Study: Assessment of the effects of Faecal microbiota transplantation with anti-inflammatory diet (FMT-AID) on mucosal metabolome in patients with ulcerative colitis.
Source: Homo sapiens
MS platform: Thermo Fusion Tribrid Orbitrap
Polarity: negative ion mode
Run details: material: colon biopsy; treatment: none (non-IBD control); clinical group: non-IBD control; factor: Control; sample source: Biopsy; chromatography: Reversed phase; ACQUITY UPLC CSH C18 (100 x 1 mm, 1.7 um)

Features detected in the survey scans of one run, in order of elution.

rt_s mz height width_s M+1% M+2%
445 194.906 2.4e4 124 - -
445 387.225 2.2e4 30 - -
445 544.262 2.2e4 11 - -
445 321.094 2.1e4 14 - -
445 413.241 1.9e4 14 - -
445 473.189 1.7e4 12 - -
445 203.093 1.6e4 9 - -
445 690.313 1.6e4 7 - -
445 345.143 1.5e4 7 - -
445 537.184 9.5e3 7 - -
447 372.214 4.5e4 9 - -
447 152.978 4.0e4 292 - -
447 443.251 3.1e4 12 - -
447 595.274 2.7e4 7 - -
447 543.258 2.0e4 12 - -
447 600.279 1.8e4 9 - -
447 392.219 1.6e4 9 - -
447 507.245 1.5e4 7 - -
447 116.931 1.4e4 30 - -
447 368.181 1.1e4 14 - -
447 515.283 9.8e3 16 - -
447 585.326 9.5e3 32 - -
447 130.929 9.1e3 119 - -
447 324.529 9.0e3 64 - -
448 186.114 9.4e4 11 - -
448 192.067 5.7e4 12 - -
448 607.308 5.4e4 7 64 -
448 427.256 3.9e4 11 - -
448 172.098 3.6e4 14 - -
448 463.220 2.2e4 11 - -
448 181.992 2.2e4 103 - -
448 346.087 1.5e4 16 - -
448 314.172 1.3e4 12 - -
450 357.215 7.2e4 25 13 -
450 275.104 5.2e4 11 - -
450 344.219 3.4e4 11 - -
450 542.320 2.2e4 7 - -
450 441.236 2.2e4 11 - -
450 456.283 1.7e4 16 - -
450 512.273 1.6e4 18 - -
450 545.294 1.5e4 11 - -
450 89.015 1.4e4 68 - -
450 612.774 1.0e4 7 - -
452 471.245 9.5e4 9 19 -
452 319.096 4.4e4 16 - -
452 542.284 3.8e4 11 - -
452 473.225 3.5e4 7 - -
452 340.224 3.3e4 14 - -
452 572.305 2.9e4 9 - -
452 440.252 2.7e4 14 - -
452 372.178 2.6e4 9 - -
452 487.205 2.3e4 12 - -
452 209.082 2.0e4 7 - -
452 469.267 1.9e4 9 - -
452 608.342 1.8e4 11 - -
452 677.327 1.7e4 7 - -
452 472.278 1.5e4 16 - -
452 174.056 1.4e4 18 - -
452 557.294 1.3e4 28 - -
452 588.289 1.1e4 11 - -
454 300.193 1.3e5 18 15 -
454 314.209 7.7e4 9 19 -
454 449.241 2.5e4 7 - -
454 543.278 2.2e4 11 - -
454 442.231 1.8e4 9 - -
454 393.199 1.5e4 16 - -
454 398.191 1.4e4 18 - -
454 366.180 1.4e4 11 - -
454 336.170 1.2e4 12 - -
454 180.067 1.1e4 20 - -
454 363.189 9.6e3 12 - -
456 224.057 8.8e4 9 - -
456 233.043 8.3e4 9 - -
456 514.300 5.5e4 7 - -
456 147.045 5.1e4 9 - -
456 316.167 4.1e4 12 - -
456 90.994 4.0e4 18 - -
456 528.304 3.3e4 11 - -
456 455.251 3.0e4 25 - -
456 209.046 2.7e4 9 - -
456 754.411 2.6e4 7 - -
456 247.119 2.5e4 9 - -
456 599.305 2.3e4 7 - -
456 145.050 2.2e4 41 - -
456 558.279 2.1e4 12 - -
456 431.194 1.9e4 9 - -
456 250.033 1.8e4 7 - -
456 295.014 1.7e4 7 - -
456 415.256 1.4e4 12 - -
456 571.310 1.4e4 23 - -
456 525.304 1.3e4 18 - -
456 196.985 1.2e4 32 - -
457 358.199 1.1e5 18 15 -
457 574.274 2.7e4 9 - -
457 470.262 1.7e4 9 - -
457 484.278 1.6e4 21 - -
457 319.130 1.5e4 14 - -
457 498.257 1.4e4 11 - -
457 380.181 9.9e3 12 - -
459 545.274 2.6e4 7 - -
459 689.316 1.9e4 9 - -
459 272.054 1.6e4 7 - -
459 684.320 1.5e4 12 - -
459 345.156 1.1e4 16 - -
459 555.279 9.6e3 9 - -
461 515.271 7.6e4 7 - -
461 283.119 6.3e4 16 - -
461 372.214 5.4e4 14 20 -
461 555.315 4.9e4 9 - -
461 556.299 3.5e4 7 - -
461 414.236 3.5e4 11 - -
461 206.082 2.9e4 9 - -
461 184.098 2.3e4 16 - -
461 595.310 2.1e4 9 - -
461 537.269 1.3e4 7 - -
461 643.331 9.7e3 7 - -
461 498.293 9.1e3 21 - -
463 654.289 3.5e4 7 - -
463 391.199 2.9e4 18 - -
463 700.353 2.1e4 7 - -
463 714.348 1.8e4 7 - -
463 642.347 1.7e4 9 - -
463 526.288 1.4e4 27 - -
463 538.288 1.4e4 9 - -
463 112.988 8.9e3 11 - -
465 179.035 1.2e5 12 11 -
465 682.800 6.7e4 7 82 -
465 338.172 4.9e4 9 - -
465 91.013 4.1e4 28 - -
465 348.193 3.5e4 9 - -
465 514.289 3.3e4 12 - -
465 699.369 3.0e4 9 - -
465 445.231 2.5e4 11 - -
465 247.082 2.5e4 11 - -
465 405.215 2.0e4 11 - -
465 399.225 1.9e4 9 - -
465 200.129 1.6e4 7 - -
465 749.365 1.2e4 9 - -
465 544.278 1.1e4 9 - -
466 511.762 1.1e5 7 44 -
466 342.240 7.2e4 12 20 -
466 371.230 6.1e4 9 - -
466 284.079 2.9e4 9 - -
466 484.241 2.6e4 9 - -
466 441.236 2.6e4 12 - -
466 485.273 2.2e4 53 - -
466 323.161 1.6e4 7 - -
466 597.326 1.4e4 16 - -
466 528.711 1.3e4 16 - -
466 560.240 1.3e4 9 - -
466 89.034 1.2e4 37 - -
468 321.146 9.6e4 9 16 -
468 302.034 3.8e4 9 - -
468 406.199 3.8e4 12 - -
468 405.224 3.2e4 7 - -
468 507.222 3.2e4 7 - -
468 332.066 2.6e4 7 - -
468 581.295 2.5e4 7 - -
468 427.256 2.2e4 9 - -
468 189.077 2.0e4 12 - -
468 378.203 2.0e4 9 - -
468 631.310 1.9e4 7 - -
468 628.253 1.8e4 7 - -
468 164.035 1.6e4 32 - -
468 135.045 1.6e4 135 - -
468 195.065 1.4e4 30 - -
468 374.209 1.4e4 20 - -
468 401.241 1.2e4 9 - -
470 138.019 6.5e4 11 - -
470 489.236 5.9e4 11 26 -
470 559.297 4.8e4 9 - -
470 418.166 3.4e4 9 - -
470 442.267 3.0e4 9 - -
470 608.314 2.4e4 7 - -
470 265.104 2.4e4 9 - -
470 238.085 2.1e4 9 - -
470 338.083 1.9e4 7 - -
470 334.187 1.9e4 7 - -
470 287.086 1.6e4 9 - -
470 731.347 1.4e4 7 - -
470 202.103 1.4e4 7 - -
472 454.267 5.5e4 9 23 -
472 397.246 5.5e4 9 - -
472 340.188 4.6e4 11 - -
472 971.452 3.6e4 5 - -
472 443.251 1.9e4 11 - -
472 469.267 1.3e4 11 - -
473 364.188 5.8e4 9 15 -
473 334.177 5.7e4 9 17 -
473 669.383 3.0e4 9 - -
473 399.261 2.3e4 18 - -
473 472.242 1.7e4 7 - -
473 542.284 1.1e4 7 - -
473 759.354 1.0e4 7 - -
473 441.272 1.0e4 12 - -
475 547.281 1.1e5 7 54 -
475 275.104 7.2e4 9 - -
475 652.340 3.7e4 7 - -
475 603.324 3.3e4 7 - -
475 602.298 3.1e4 5 - -
475 625.321 3.1e4 9 - -
475 473.225 2.5e4 11 - -
475 443.288 2.5e4 9 - -
475 629.352 2.4e4 7 - -
475 374.176 2.0e4 9 - -
475 910.490 1.9e4 7 - -
475 654.347 1.7e4 7 - -
475 244.119 1.6e4 16 - -
475 437.277 1.6e4 7 - -
475 501.257 1.5e4 9 - -
475 89.015 1.3e4 23 - -
475 457.267 9.1e3 11 - -
477 134.895 4.6e4 137 - -
477 557.331 3.5e4 7 - -
477 470.262 2.6e4 11 - -
477 745.295 2.5e4 12 88 -
477 851.388 2.3e4 5 - -
477 684.357 1.6e4 14 - -
477 347.125 1.2e4 7 - -
477 513.304 1.1e4 7 - -
477 455.251 1.0e4 9 - -
477 429.272 1.0e4 14 - -
477 540.304 9.8e3 9 - -
479 304.080 6.4e4 11 - -
479 613.321 5.4e4 7 - -
479 127.076 4.2e4 20 - -
479 392.183 3.7e4 11 - -
479 132.049 2.6e4 116 - -
479 89.026 1.8e4 43 - -
479 336.018 1.7e4 11 - -
479 376.224 1.6e4 16 - -
479 136.892 1.4e4 137 - -
479 488.252 1.4e4 11 - -
479 239.054 1.1e4 23 - -
479 653.363 1.1e4 16 - -
479 321.071 1.0e4 7 - -
479 366.051 1.0e4 9 - -
479 243.088 9.1e3 16 - -
479 771.391 8.9e3 11 - -
481 515.284 1.0e5 9 20 -
481 696.367 5.0e4 7 - -
481 679.376 3.4e4 7 - -
481 669.348 2.8e4 9 - -
481 627.336 1.9e4 7 - -
481 799.385 1.8e4 7 - -
481 615.337 1.4e4 7 - -
481 860.883 1.3e4 7 - -
481 175.098 1.2e4 32 - -
481 229.108 9.9e3 27 - -
481 656.399 9.2e3 9 - -
482 227.093 5.2e4 14 - -
482 168.030 3.2e4 20 - -
482 356.256 2.7e4 14 - -
482 305.151 2.5e4 14 - -
482 424.155 2.1e4 11 - -
482 266.018 1.7e4 82 - -
482 398.172 1.4e4 7 - -
482 596.342 1.3e4 9 - -
484 151.040 5.7e4 16 - -
484 843.393 3.3e4 7 - -
484 269.103 2.3e4 14 - -
484 471.283 1.5e4 11 - -
484 254.939 1.3e4 148 - -
484 570.315 1.1e4 7 - -
484 747.348 1.1e4 11 - -
484 514.288 1.1e4 9 - -
486 723.403 6.6e4 7 45 -
486 408.196 6.4e4 9 - -
486 740.393 5.4e4 5 - -
486 310.130 4.1e4 16 - -
486 90.994 4.1e4 18 - -
486 217.108 2.7e4 11 - -
486 413.277 2.4e4 12 - -
486 468.247 2.4e4 7 - -
486 691.377 2.2e4 7 - -
486 431.230 1.9e4 11 - -
486 524.309 1.8e4 7 - -
488 243.030 6.0e4 7 - -
488 317.114 5.4e4 20 - -
488 539.182 3.7e4 12 - -
488 266.036 2.8e4 91 - -
488 828.400 1.7e4 7 - -
488 211.055 1.6e4 18 - -
488 237.077 1.1e4 12 - -
488 130.929 1.0e4 14 - -
489 261.135 7.4e4 9 - -
489 596.816 6.0e4 5 - -
489 487.241 5.4e4 11 - -
489 360.130 3.9e4 9 - -
489 303.139 2.6e4 11 - -
489 387.166 2.4e4 9 - -
489 625.299 2.4e4 7 - -
489 200.093 2.2e4 21 - -
489 203.499 1.7e4 76 - -
489 258.021 1.2e4 94 - -
489 561.224 1.2e4 9 - -
491 767.429 1.1e5 7 38 -
491 173.082 9.6e4 12 - -
491 369.219 6.9e4 7 - -
491 91.013 4.2e4 16 - -
491 232.561 3.6e4 94 - -
491 692.342 3.6e4 5 - -
491 784.419 3.1e4 7 36 -
491 197.082 3.1e4 28 - -
491 323.161 2.9e4 9 - -
491 153.092 2.4e4 9 - -
491 562.231 2.4e4 7 - -
491 145.050 2.0e4 80 - -
491 486.257 1.5e4 7 - -
491 629.352 1.1e4 9 - -
493 373.141 5.4e4 7 - -
493 489.203 1.8e4 9 - -
493 157.087 1.7e4 41 - -
493 455.169 1.4e4 7 - -
493 89.034 1.3e4 28 - -
493 485.298 1.1e4 12 - -
493 407.007 8.8e3 62 - -
495 151.076 5.0e4 5 - -
495 569.367 4.9e4 7 - -
495 90.994 3.6e4 28 - -
495 195.066 3.4e4 9 - -
495 420.160 2.2e4 14 - -
495 354.204 1.8e4 12 - -
495 273.125 1.5e4 11 - -
495 376.188 1.4e4 7 - -
495 234.077 1.3e4 14 - -
495 89.015 1.1e4 37 - -
497 202.997 7.1e4 87 - -
497 390.240 2.1e4 11 - -
497 192.339 1.6e4 5 - -
498 855.482 1.1e5 7 41 -
498 149.061 1.0e5 9 - -
498 289.039 6.4e4 9 - -
498 121.066 6.4e4 9 - -
498 390.996 6.3e4 11 16 -
498 292.976 6.2e4 9 - -
498 278.028 6.1e4 9 12 -
498 319.130 5.8e4 11 18 -
498 251.009 4.2e4 9 - -
498 340.982 3.9e4 9 - -
498 477.078 3.7e4 5 - -
498 397.013 3.4e4 14 - -
498 376.134 3.4e4 9 25 -
498 458.984 2.4e4 14 - -
498 379.009 2.0e4 9 - -
498 369.999 1.9e4 9 - -
498 305.065 1.5e4 12 - -
498 342.977 1.5e4 12 - -
498 253.007 1.5e4 7 - -
498 338.981 1.5e4 14 - -
498 383.979 1.4e4 9 - -
498 418.166 1.4e4 7 - -
498 372.214 1.1e4 9 - -
498 465.001 1.1e4 14 - -
498 277.012 1.0e4 7 - -
498 526.971 9.9e3 14 - -
498 332.969 9.8e3 7 - -
498 333.046 8.8e3 7 - -
500 422.176 8.9e4 9 21 -
500 173.538 6.9e4 7 - -
500 193.043 2.6e4 9 - -
500 321.979 2.0e4 11 - -
500 207.030 1.8e4 21 - -
500 193.059 1.8e4 9 - -
500 300.128 1.6e4 11 - -
500 231.124 1.2e4 28 - -
502 899.508 1.2e5 7 43 -
502 91.005 6.2e4 27 - -
502 432.181 5.6e4 9 - -
502 515.218 4.8e4 9 - -
502 400.191 3.0e4 9 - -
502 916.498 1.7e4 7 - -
502 150.002 1.2e4 14 - -
504 209.080 7.0e4 11 - -
504 442.094 3.1e4 9 - -
504 418.980 2.1e4 7 - -
504 233.057 1.7e4 84 - -
504 277.067 1.6e4 7 - -
504 528.304 1.3e4 7 - -
504 125.097 1.3e4 7 - -
504 199.007 1.3e4 226 - -
504 246.577 9.3e3 50 - -
505 627.373 5.4e4 7 - -
505 593.336 3.2e4 5 - -
505 216.124 2.3e4 11 - -
505 112.987 9.3e3 14 - -
505 349.907 8.9e3 41 - -
507 987.561 1.3e5 7 47 -
507 171.103 9.4e4 11 - -
507 286.112 7.8e4 11 - -
507 452.150 7.6e4 12 19 -
507 381.107 5.3e4 7 - -
507 267.044 3.8e4 84 32 -
507 331.130 1.8e4 23 - -
507 213.074 1.3e4 11 - -
507 295.119 1.2e4 14 - -
507 526.285 1.1e4 7 - -
507 203.129 1.0e4 14 - -
509 315.135 3.2e4 9 - -
509 227.129 3.1e4 11 - -
